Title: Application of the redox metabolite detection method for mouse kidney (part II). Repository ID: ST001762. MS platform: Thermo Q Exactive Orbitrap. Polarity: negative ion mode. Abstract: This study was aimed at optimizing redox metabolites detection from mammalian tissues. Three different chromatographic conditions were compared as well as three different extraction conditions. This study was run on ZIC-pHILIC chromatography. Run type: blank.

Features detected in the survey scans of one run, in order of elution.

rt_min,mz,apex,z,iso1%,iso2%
6.42,235.121,1.4e5,-,-,-
6.42,382.085,9.7e4,-,-,-
6.42,221.800,6.2e4,-,-,-
6.44,198.954,7.7e4,-,-,-
6.44,358.142,7.5e4,-,-,-
6.44,199.061,6.6e4,-,-,-
6.44,166.112,6.6e4,-,-,-
6.44,158.912,6.4e4,-,-,-
6.44,239.129,6.2e4,-,-,-
6.44,251.040,5.7e4,-,-,-
6.47,200.174,2.3e5,-,-,-
6.47,132.929,1.4e5,-,-,-
6.47,127.897,1.1e5,-,-,-
6.47,107.934,1.1e5,-,-,-
6.47,166.066,1.0e5,-,-,-
6.47,156.067,7.4e4,-,-,-
6.47,256.066,6.9e4,-,-,-
6.47,267.143,6.5e4,-,-,-
6.47,403.181,6.1e4,-,-,-
6.47,173.001,6.1e4,-,-,-
6.47,152.072,5.9e4,-,-,-
6.49,139.076,6.1e4,-,-,-
6.52,334.226,9.0e4,-,-,-
6.52,190.097,7.2e4,-,-,-
6.52,155.091,6.5e4,-,-,-
6.54,225.149,8.1e4,-,-,-
6.54,381.374,8.1e4,-,-,-
6.54,339.327,7.3e4,1,9,-
6.54,114.020,7.1e4,-,-,-
6.54,321.211,6.7e4,-,-,-
6.54,98.025,6.5e4,-,-,-
6.54,306.194,5.7e4,-,-,-
6.57,130.931,2.7e5,-,-,-
6.57,151.076,8.6e4,-,-,-
6.57,111.045,8.3e4,-,-,-
6.57,89.061,7.8e4,-,-,-
6.57,313.164,7.3e4,-,-,-
6.57,383.353,6.9e4,-,-,-
6.57,212.835,6.6e4,-,-,-
6.57,173.118,6.3e4,-,-,-
6.57,152.035,6.3e4,-,-,-
6.57,236.078,6.1e4,-,-,-
6.59,305.212,1.1e5,-,-,-
6.59,92.022,7.9e4,-,-,-
6.59,136.974,7.3e4,-,-,-
6.59,133.066,6.8e4,-,-,-
6.59,126.092,6.7e4,-,-,-
6.59,327.217,6.0e4,-,-,-
6.62,79.957,4.4e5,-,-,-
6.62,184.961,1.0e5,-,-,-
6.62,96.985,9.0e4,-,-,-
6.62,196.061,7.9e4,-,-,-
6.62,295.206,6.5e4,-,-,-
6.62,162.049,6.2e4,-,-,-
6.62,167.071,5.7e4,-,-,-
6.64,208.043,1.0e5,-,-,-
6.64,159.103,7.9e4,-,-,-
6.64,197.155,7.7e4,-,-,-
6.64,332.174,7.7e4,2,40,-
6.64,257.066,7.2e4,-,-,-
6.64,347.244,7.2e4,-,-,-
6.64,221.182,6.0e4,-,-,-
6.66,843.348,6.7e4,-,-,-
6.66,114.020,6.7e4,-,-,-
6.66,299.186,6.4e4,-,-,-
6.66,283.256,5.9e4,-,-,-
6.69,141.056,7.1e4,-,-,-
6.71,96.977,3.1e5,-,-,-
6.71,165.997,1.1e5,-,-,-
6.71,285.170,6.1e4,-,-,-
6.74,79.957,4.1e5,-,-,-
6.74,166.042,1.2e5,-,-,-
6.74,137.967,1.0e5,-,-,-
6.74,211.145,6.7e4,-,-,-
6.74,280.621,6.4e4,-,-,-
6.76,166.062,4.2e5,-,-,-
6.76,248.080,1.4e5,-,-,-
6.76,263.178,1.1e5,-,-,-
6.76,294.134,8.6e4,-,-,-
6.76,234.158,7.9e4,-,-,-
6.76,183.139,6.1e4,-,-,-
6.79,125.900,2.2e5,-,-,-
6.79,136.863,9.3e4,-,-,-
6.79,395.390,8.9e4,-,-,-
6.79,227.129,8.6e4,-,-,-
6.79,126.092,7.7e4,-,-,-
6.79,325.166,7.5e4,-,-,-
6.79,271.227,7.2e4,-,-,-
6.79,98.025,6.7e4,-,-,-
6.79,338.172,5.9e4,-,-,-
6.79,282.135,5.9e4,-,-,-
6.81,151.076,9.7e4,-,-,-
6.81,198.077,8.6e4,-,-,-
6.81,267.160,5.8e4,-,-,-
6.81,180.034,5.8e4,-,-,-
6.84,212.835,7.6e4,-,-,-
6.84,98.967,7.3e4,-,-,-
6.84,192.103,6.9e4,-,-,-
6.84,292.178,6.3e4,-,-,-
6.86,227.129,6.9e4,-,-,-
6.86,267.098,6.4e4,-,-,-
6.86,284.114,6.2e4,-,-,-
6.86,182.009,6.1e4,-,-,-
6.86,93.019,6.0e4,-,-,-
6.89,169.053,1.8e5,-,-,-
6.89,221.155,1.2e5,-,-,-
6.89,265.163,9.0e4,-,-,-
6.89,199.134,8.3e4,-,-,-
6.89,236.078,5.8e4,-,-,-
6.91,125.900,2.7e5,-,-,-
6.91,110.940,1.1e5,-,-,-
6.91,211.145,6.3e4,-,-,-
6.91,125.097,5.8e4,-,-,-
6.93,242.176,1.7e5,1,18,-
6.93,192.111,1.7e5,-,-,-
6.93,163.076,9.2e4,-,-,-
6.93,125.061,8.5e4,-,-,-
6.96,233.155,3.9e5,-,-,-
6.96,381.280,3.8e5,-,-,-
6.96,134.865,2.0e5,-,-,-
6.96,297.243,1.1e5,-,-,-
6.96,269.212,7.9e4,-,-,-
6.96,371.066,7.8e4,-,-,-
6.96,93.973,7.4e4,-,-,-
6.96,283.256,7.1e4,-,-,-
6.96,116.080,6.3e4,-,-,-
6.96,332.244,6.3e4,-,-,-
6.96,182.049,6.1e4,-,-,-
6.96,251.040,5.8e4,-,-,-
6.96,201.040,5.8e4,-,-,-
6.98,292.192,5.7e4,-,-,-
6.98,294.179,1.7e5,-,-,-
6.98,136.863,1.1e5,-,-,-
6.98,223.798,9.8e4,-,-,-
6.98,221.800,8.5e4,-,-,-
6.98,173.001,7.4e4,-,-,-
6.98,225.796,6.3e4,-,-,-
6.98,298.047,6.0e4,-,-,-
6.98,241.119,5.9e4,-,-,-
6.98,315.181,5.9e4,-,-,-
6.98,152.035,5.8e4,-,-,-
7.01,166.062,4.2e5,-,-,-
7.01,382.283,1.3e5,-,-,-
7.01,237.091,9.3e4,-,-,-
7.01,221.182,8.3e4,-,-,-
7.01,166.069,6.9e4,-,-,-
7.01,139.076,6.7e4,-,-,-
7.01,166.112,6.6e4,-,-,-
7.01,255.074,6.5e4,-,-,-
7.01,100.004,6.4e4,-,-,-
7.03,188.951,8.8e4,-,-,-
7.03,267.160,6.1e4,-,-,-
7.03,268.236,6.0e4,-,-,-
7.06,257.103,8.8e4,-,-,-
7.06,186.077,6.6e4,-,-,-
7.06,431.229,6.2e4,-,-,-
7.08,79.957,4.1e5,-,-,-
7.08,154.015,9.6e4,-,-,-
7.08,146.025,8.7e4,-,-,-
7.08,133.066,8.2e4,-,-,-
7.08,214.833,7.1e4,-,-,-
7.08,133.945,6.8e4,-,-,-
7.08,241.072,6.3e4,-,-,-
7.08,313.078,6.3e4,-,-,-
7.08,74.991,6.1e4,-,-,-
7.08,372.167,6.0e4,-,-,-
7.11,122.033,8.4e4,-,-,-
7.11,197.082,8.0e4,-,-,-
7.11,183.139,7.2e4,-,-,-
7.11,173.118,6.6e4,-,-,-
7.11,241.119,6.4e4,-,-,-
7.13,166.048,3.9e5,-,-,-
7.13,229.108,1.0e5,-,-,-
7.13,257.066,1.0e5,-,-,-
7.13,113.024,8.6e4,-,-,-
7.13,165.997,8.2e4,-,-,-
7.13,176.843,6.8e4,-,-,-
7.13,253.086,6.6e4,-,-,-
7.16,243.087,3.3e5,1,18,-
7.16,241.144,1.3e5,-,-,-
7.16,170.082,1.0e5,-,-,-
7.16,131.071,8.7e4,-,-,-
7.16,125.097,6.6e4,-,-,-
7.18,227.092,2.3e5,-,-,-
7.18,258.134,2.0e5,-,-,-
7.18,125.900,1.2e5,-,-,-
7.18,203.092,8.2e4,-,-,-
7.18,377.193,8.0e4,-,-,-
7.18,284.114,8.0e4,-,-,-
7.18,159.030,7.2e4,-,-,-
7.18,261.134,6.8e4,-,-,-
7.18,163.040,6.6e4,-,-,-
7.18,330.128,5.8e4,-,-,-
7.21,243.160,7.9e4,-,-,-
7.21,298.129,7.3e4,-,-,-
7.21,401.193,6.9e4,-,-,-
7.21,317.124,6.6e4,-,-,-
7.21,362.058,6.3e4,-,-,-
7.21,229.144,6.1e4,-,-,-
7.23,167.054,4.1e5,-,-,-
7.23,268.119,7.8e4,-,-,-
7.23,182.009,7.2e4,-,-,-
7.23,199.000,7.2e4,-,-,-
7.23,162.041,7.0e4,-,-,-
7.23,253.119,5.8e4,-,-,-
7.25,166.047,4.0e5,-,-,-
7.25,319.140,2.5e5,1,24,2
7.25,326.125,1.2e5,1,31,-
7.25,309.145,1.1e5,1,8,-
7.25,170.028,1.0e5,-,-,-
7.25,610.270,9.4e4,-,-,-
7.25,156.067,7.5e4,-,-,-
7.25,152.072,7.3e4,-,-,-
7.25,139.076,6.0e4,-,-,-
7.25,241.108,5.9e4,-,-,-
7.27,300.145,8.8e4,-,-,-
7.28,254.103,7.2e4,-,-,-
7.28,197.082,7.0e4,-,-,-
7.28,116.080,6.8e4,-,-,-
7.28,197.166,6.5e4,-,-,-
7.30,256.119,9.1e4,-,-,-
7.30,125.900,1.5e5,-,-,-
7.30,338.172,8.0e4,-,-,-
7.33,72.993,1.4e5,-,-,-
7.33,166.041,8.6e4,-,-,-
7.33,173.001,6.3e4,-,-,-
7.35,402.177,4.2e5,1,24,-
7.35,100.004,1.1e5,-,-,-
7.35,166.066,9.9e4,-,-,-
7.35,169.135,7.3e4,-,-,-
7.35,280.207,6.8e4,-,-,-
7.35,288.071,6.2e4,-,-,-
7.35,197.118,5.9e4,-,-,-
7.35,151.076,5.9e4,-,-,-
7.38,255.087,1.2e5,-,-,-
7.38,145.087,7.2e4,-,-,-
7.38,126.092,6.4e4,-,-,-
7.38,397.151,6.1e4,-,-,-
7.40,166.047,4.0e5,-,-,-
7.40,198.077,1.6e5,-,-,-
7.40,169.053,1.4e5,-,-,-
7.40,213.077,8.1e4,-,-,-
7.40,99.045,7.9e4,-,-,-
7.40,187.108,6.2e4,-,-,-
7.40,221.118,5.9e4,-,-,-
7.43,229.072,3.1e5,-,-,-
7.43,153.092,1.0e5,-,-,-
7.43,273.098,9.3e4,-,-,-
7.43,112.999,8.9e4,-,-,-
7.43,197.155,8.3e4,-,-,-
7.43,159.030,7.8e4,-,-,-
7.43,270.134,7.6e4,-,-,-
7.43,439.117,7.5e4,-,-,-
7.43,286.129,7.3e4,-,-,-
7.43,197.082,7.2e4,-,-,-
7.43,239.129,6.7e4,-,-,-
7.43,260.114,6.6e4,-,-,-
7.43,183.139,5.7e4,-,-,-
7.45,166.062,3.8e5,-,-,-
7.45,167.054,3.6e5,-,-,-
7.45,165.997,1.1e5,-,-,-
7.45,116.080,8.1e4,-,-,-
7.45,130.051,7.6e4,-,-,-
7.45,211.145,7.5e4,-,-,-
7.45,98.967,6.2e4,-,-,-
7.45,225.113,6.0e4,-,-,-
7.48,223.109,1.6e5,1,20,-
7.48,240.088,1.2e5,-,-,-
7.48,141.056,9.1e4,-,-,-
7.48,230.103,8.6e4,-,-,-
7.48,245.066,8.5e4,-,-,-
7.48,92.022,7.9e4,-,-,-
7.48,267.098,7.4e4,-,-,-
7.48,107.050,6.5e4,-,-,-
7.48,519.202,6.5e4,-,-,-
7.48,175.080,6.3e4,-,-,-
7.50,185.065,1.4e5,-,-,-
7.50,654.240,7.6e4,-,-,-
7.50,158.082,6.5e4,-,-,-
7.52,79.957,3.9e5,-,-,-
7.52,259.082,2.0e5,-,-,-
7.52,245.122,1.3e5,-,-,-
7.52,199.061,1.2e5,-,-,-
7.52,206.031,1.1e5,-,-,-
7.52,103.040,1.1e5,-,-,-
7.52,179.056,1.0e5,-,-,-
7.52,214.072,9.2e4,-,-,-
7.52,188.064,8.8e4,-,-,-
7.52,167.071,7.2e4,-,-,-
7.52,193.123,7.0e4,-,-,-
7.52,152.035,6.8e4,-,-,-
7.52,300.109,6.7e4,-,-,-
7.52,88.040,6.0e4,-,-,-
7.52,203.092,5.8e4,-,-,-
7.55,166.047,3.4e5,-,-,-
7.55,125.900,1.6e5,-,-,-
7.55,222.021,5.8e4,-,-,-
7.57,216.095,1.8e5,-,-,-
7.57,196.061,1.0e5,-,-,-
7.57,211.134,9.1e4,-,-,-
7.57,125.061,7.6e4,-,-,-
7.60,118.051,3.8e5,-,-,-
7.60,167.054,3.6e5,-,-,-
7.60,177.040,1.5e5,-,-,-
7.60,201.040,1.1e5,-,-,-
7.60,258.098,1.0e5,-,-,-
7.60,433.100,9.6e4,-,-,-
7.60,186.115,7.6e4,-,-,-
7.60,527.132,6.6e4,-,-,-
7.60,191.081,6.2e4,-,-,-
7.60,125.097,6.1e4,-,-,-
7.62,272.114,9.7e4,-,-,-
7.62,126.092,6.7e4,-,-,-
7.62,287.113,5.9e4,-,-,-
7.62,483.106,5.7e4,-,-,-
7.65,249.170,9.4e4,-,-,-
7.65,211.145,8.9e4,-,-,-
7.65,399.124,8.7e4,-,-,-
7.67,167.054,3.4e5,-,-,-
7.67,395.091,2.4e5,-,-,-
7.67,270.101,9.9e4,-,-,-
7.67,89.061,7.7e4,-,-,-
7.67,107.050,7.2e4,-,-,-
7.67,154.015,6.9e4,-,-,-
7.67,301.129,6.3e4,-,-,-
7.69,231.051,6.4e4,-,-,-
7.70,357.094,1.3e5,-,-,-
7.70,165.997,9.8e4,-,-,-
7.70,308.048,8.8e4,-,-,-
7.70,453.191,7.6e4,-,-,-
7.70,379.148,6.2e4,-,-,-
7.70,589.233,5.8e4,-,-,-
7.72,217.072,3.2e5,-,-,-
7.72,148.033,1.7e5,-,-,-
7.72,221.182,6.6e4,-,-,-
7.72,173.118,6.4e4,-,-,-
7.72,112.040,5.8e4,-,-,-
7.75,175.061,1.9e5,-,-,-
7.75,160.070,1.5e5,-,-,-
7.75,131.035,1.5e5,-,-,-
7.75,231.087,1.3e5,-,-,-
7.75,217.108,8.5e4,-,-,-
7.75,175.080,7.8e4,-,-,-
7.75,144.030,6.1e4,-,-,-
7.77,125.900,1.8e5,-,-,-
7.77,129.039,1.1e5,-,-,-
7.77,251.040,6.1e4,-,-,-
7.77,191.019,5.9e4,-,-,-
7.79,167.054,3.4e5,-,-,-
7.79,268.071,2.0e5,-,-,-
7.79,208.042,8.4e4,-,-,-
7.79,151.076,7.9e4,-,-,-
7.79,265.163,7.1e4,-,-,-
7.79,244.082,6.6e4,-,-,-
7.79,217.091,6.5e4,-,-,-
7.82,187.097,2.5e5,-,-,-
7.82,633.261,1.5e5,-,-,-
7.82,266.010,1.1e5,-,-,-
7.82,223.798,6.7e4,-,-,-
7.84,166.048,3.7e5,-,-,-
7.84,132.868,3.5e5,-,-,-
7.84,189.040,1.6e5,-,-,-
7.84,210.081,7.1e4,-,-,-
7.87,245.103,2.5e5,-,-,-
7.87,566.186,1.9e5,1,24,-
7.87,610.214,1.3e5,-,-,-
7.87,339.123,1.2e5,-,-,-
7.87,865.330,8.4e4,1,49,-
7.87,98.025,8.0e4,-,-,-
7.87,158.082,7.5e4,-,-,-
7.87,284.048,6.6e4,-,-,-
7.87,221.155,6.0e4,-,-,-
7.89,146.046,2.9e5,-,-,-
7.89,256.086,2.3e5,-,-,-
7.89,125.900,1.7e5,-,-,-
7.89,843.349,1.4e5,1,54,-
7.89,184.961,8.3e4,-,-,-
7.89,202.072,8.0e4,-,-,-
7.89,371.072,7.9e4,-,-,-
7.89,139.999,6.5e4,-,-,-
7.91,544.141,7.6e4,-,-,-
7.92,166.047,3.7e5,-,-,-
7.92,266.038,1.7e5,-,-,-
7.92,166.064,1.2e5,-,-,-
7.92,313.144,1.1e5,-,-,-
7.92,207.050,1.0e5,-,-,-
7.92,146.025,9.9e4,-,-,-
7.92,461.148,6.9e4,-,-,-
7.94,79.957,3.4e5,-,-,-
7.94,166.062,3.3e5,-,-,-
7.94,134.865,2.1e5,-,-,-
7.94,162.049,1.8e5,-,-,-
7.94,356.102,1.5e5,1,18,-
7.94,273.076,1.2e5,-,-,-
7.94,396.167,9.9e4,-,-,-
7.94,634.255,7.7e4,-,-,-
7.94,163.025,6.0e4,-,-,-
7.94,152.035,6.0e4,-,-,-
7.97,329.124,2.4e5,1,23,-
7.97,203.056,1.6e5,-,-,-
